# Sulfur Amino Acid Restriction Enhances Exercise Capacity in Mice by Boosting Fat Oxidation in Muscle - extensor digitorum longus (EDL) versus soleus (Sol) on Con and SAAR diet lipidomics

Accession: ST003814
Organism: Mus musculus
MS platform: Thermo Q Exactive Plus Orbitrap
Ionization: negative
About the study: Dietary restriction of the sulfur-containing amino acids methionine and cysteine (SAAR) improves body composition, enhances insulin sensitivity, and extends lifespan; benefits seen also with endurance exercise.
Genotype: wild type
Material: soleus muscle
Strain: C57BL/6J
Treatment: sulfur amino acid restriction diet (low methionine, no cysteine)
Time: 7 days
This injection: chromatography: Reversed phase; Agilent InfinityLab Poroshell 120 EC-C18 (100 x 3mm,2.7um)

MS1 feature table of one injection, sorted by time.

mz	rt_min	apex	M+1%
215.093	15.69	1.6e5	-
257.140	15.69	1.4e5	-
410.162	15.69	1.4e5	-
227.093	15.69	1.4e5	-
701.516	15.69	1.3e5	53
396.146	15.69	1.3e5	-
725.516	15.69	1.2e5	-
740.590	15.69	1.2e5	-
333.156	15.69	1.2e5	-
226.982	15.69	1.1e5	-
229.108	15.69	1.1e5	-
200.950	15.69	1.1e5	-
412.162	15.69	1.1e5	-
379.083	15.69	1.1e5	-
490.303	15.69	1.0e5	-
694.556	15.69	9.9e4	-
243.160	15.69	9.4e4	-
421.205	15.69	9.3e4	-
671.587	15.69	8.8e4	-
382.131	15.69	8.7e4	-
736.218	15.69	8.6e4	-
229.145	15.69	8.5e4	-
763.270	15.69	8.3e4	-
350.126	15.69	8.3e4	-
760.294	15.69	8.2e4	-
225.985	15.69	8.1e4	-
379.156	15.69	8.0e4	-
219.855	15.69	7.8e4	-
285.135	15.69	7.8e4	-
269.140	15.69	7.3e4	-
805.613	15.69	7.2e4	-
255.088	15.69	7.1e4	-
211.098	15.69	6.9e4	-
271.083	15.69	6.9e4	-
305.023	15.69	6.7e4	-
277.145	15.69	6.7e4	-
213.077	15.69	6.6e4	-
331.177	15.69	6.4e4	-
341.223	15.69	6.3e4	-
263.853	15.69	6.2e4	-
